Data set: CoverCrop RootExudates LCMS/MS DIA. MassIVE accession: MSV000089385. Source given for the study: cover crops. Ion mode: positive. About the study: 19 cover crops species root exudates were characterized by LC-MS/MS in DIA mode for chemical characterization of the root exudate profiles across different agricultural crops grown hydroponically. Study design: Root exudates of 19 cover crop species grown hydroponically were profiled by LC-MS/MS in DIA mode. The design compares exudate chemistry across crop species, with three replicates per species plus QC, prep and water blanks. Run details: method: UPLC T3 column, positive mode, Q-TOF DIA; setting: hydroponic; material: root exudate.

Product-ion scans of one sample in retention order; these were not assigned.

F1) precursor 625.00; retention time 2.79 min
m/z 84.960, 11; 91.055, 5; 107.050, 4; 114.092, 5; 120.081, 4; 127.073, 24; 136.062, 5; 138.055, 5; 139.074, 6; 147.045, 5; 201.047, 10; 213.124, 6; 217.105, 9; 231.084, 7; 261.132, 100; 262.135, 11; 273.095, 11; 275.111, 45; 276.114, 5; 279.094, 13; 289.090, 19; 313.128, 5; 352.186, 4; 375.127, 38; 376.130, 6; 407.187, 4; 483.148, 37; 484.152, 7

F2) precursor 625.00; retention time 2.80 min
m/z 84.960, 11; 91.055, 6; 114.092, 5; 120.081, 4; 127.073, 17; 136.062, 6; 138.056, 6; 139.073, 5; 147.046, 5; 162.042, 5; 201.046, 10; 213.123, 5; 217.104, 10; 261.132, 100; 262.135, 11; 273.095, 11; 275.111, 55; 276.115, 7; 279.094, 13; 281.100, 5; 289.089, 9; 313.127, 6; 352.185, 5; 375.127, 48; 376.130, 8; 407.189, 4; 483.148, 28; 484.150, 6

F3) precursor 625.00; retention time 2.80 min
m/z 84.960, 10; 91.055, 4; 114.092, 5; 120.081, 4; 127.073, 12; 136.063, 8; 138.056, 5; 139.073, 5; 147.046, 5; 162.043, 6; 193.051, 4; 201.047, 8; 213.123, 5; 217.105, 13; 261.131, 100; 262.135, 12; 273.095, 14; 275.111, 73; 276.114, 9; 279.094, 10; 281.099, 4; 313.127, 5; 357.286, 4; 375.127, 43; 376.130, 6; 390.228, 4; 407.191, 4; 483.148, 19

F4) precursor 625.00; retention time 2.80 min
m/z 84.960, 9; 91.055, 4; 114.092, 4; 127.073, 8; 132.066, 3; 136.063, 10; 138.056, 3; 139.072, 4; 147.045, 4; 162.043, 8; 193.052, 3; 201.047, 9; 213.123, 4; 217.105, 14; 261.132, 100; 262.135, 11; 273.095, 13; 275.111, 84; 276.115, 10; 279.093, 8; 281.101, 8; 281.150, 3; 313.126, 4; 375.127, 28; 376.129, 4; 390.229, 4; 407.193, 4; 483.149, 7

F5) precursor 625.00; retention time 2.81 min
m/z 84.960, 7; 91.055, 3; 114.092, 5; 127.074, 6; 132.067, 3; 136.063, 15; 137.062, 3; 139.073, 4; 147.046, 4; 162.042, 12; 193.050, 3; 201.047, 7; 213.125, 4; 217.105, 14; 261.132, 100; 262.136, 11; 273.095, 13; 275.111, 86; 276.114, 8; 277.097, 3; 279.094, 8; 281.100, 10; 281.148, 3; 375.126, 14; 390.229, 6; 407.191, 3; 421.167, 3; 483.148, 3

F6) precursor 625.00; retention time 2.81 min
m/z 84.960, 7; 91.055, 4; 114.091, 3; 120.082, 3; 127.073, 5; 132.067, 3; 136.062, 18; 137.061, 2; 138.056, 3; 139.073, 4; 147.045, 4; 162.042, 16; 201.048, 6; 213.122, 4; 217.105, 11; 261.132, 100; 261.295, 3; 262.135, 11; 273.095, 10; 275.111, 67; 276.114, 7; 277.102, 4; 279.094, 8; 281.100, 13; 281.148, 3; 375.128, 7; 390.227, 8; 407.188, 3

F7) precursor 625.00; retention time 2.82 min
m/z 84.960, 7; 91.054, 3; 114.092, 3; 115.054, 2; 127.073, 5; 136.062, 16; 139.073, 4; 144.082, 2; 147.046, 3; 150.091, 3; 162.042, 14; 193.050, 2; 201.047, 7; 213.124, 3; 217.104, 7; 261.132, 100; 261.296, 3; 262.135, 12; 273.095, 9; 275.111, 40; 276.115, 4; 279.094, 8; 281.100, 12; 281.148, 3; 375.126, 3; 390.228, 10; 407.189, 3; 421.169, 2

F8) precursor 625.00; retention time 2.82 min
m/z 84.960, 7; 91.054, 3; 114.092, 3; 120.082, 2; 127.073, 5; 136.063, 10; 139.073, 3; 144.080, 2; 147.046, 3; 150.092, 3; 162.042, 8; 193.050, 2; 201.048, 6; 213.124, 3; 217.105, 3; 261.132, 100; 261.295, 3; 262.135, 11; 273.094, 7; 275.111, 18; 277.100, 3; 279.094, 6; 281.100, 8; 281.148, 3; 390.228, 9; 407.191, 3; 421.167, 2; 487.169, 2

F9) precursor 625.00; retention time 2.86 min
m/z 84.960, 16; 91.055, 7; 96.045, 7; 108.046, 6; 114.092, 13; 115.054, 8; 120.081, 6; 127.073, 13; 139.073, 13; 144.080, 11; 147.046, 6; 147.090, 7; 150.091, 14; 158.096, 8; 193.050, 8; 201.047, 16; 213.124, 6; 261.132, 100; 262.134, 11; 273.095, 16; 279.094, 23; 281.148, 18; 296.161, 9; 361.111, 7; 407.189, 9; 421.168, 7; 458.214, 7; 539.138, 18

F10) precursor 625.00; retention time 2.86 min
m/z 84.960, 40; 91.055, 20; 96.045, 15; 108.045, 14; 114.092, 29; 115.055, 18; 120.081, 13; 127.073, 37; 139.072, 23; 144.081, 19; 147.045, 13; 147.093, 20; 150.092, 38; 158.098, 29; 193.050, 20; 201.047, 39; 213.123, 16; 261.132, 100; 273.096, 30; 279.094, 48; 281.149, 58; 296.160, 25; 393.248, 16; 394.223, 19; 407.189, 22; 421.168, 16; 458.214, 23; 539.139, 67

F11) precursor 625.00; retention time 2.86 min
m/z 84.960, 56; 91.055, 28; 96.045, 22; 108.045, 28; 114.092, 38; 115.055, 23; 127.073, 43; 139.073, 32; 143.075, 21; 147.090, 33; 150.092, 49; 158.097, 43; 193.050, 25; 201.047, 59; 213.123, 24; 261.132, 58; 273.096, 36; 279.093, 54; 281.149, 74; 296.161, 30; 303.141, 19; 393.249, 26; 394.223, 33; 407.191, 34; 421.170, 24; 458.214, 29; 539.139, 100; 540.143, 19

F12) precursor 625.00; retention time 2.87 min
m/z 84.960, 80; 91.055, 35; 96.045, 33; 108.045, 36; 114.092, 46; 115.055, 43; 127.073, 61; 138.057, 29; 139.073, 44; 143.075, 36; 147.045, 28; 150.092, 82; 158.096, 79; 193.050, 32; 201.047, 79; 213.124, 35; 231.121, 32; 261.131, 42; 273.094, 54; 279.093, 81; 281.148, 100; 296.162, 29; 393.247, 48; 394.223, 37; 407.190, 51; 421.167, 31; 458.215, 28; 539.139, 97
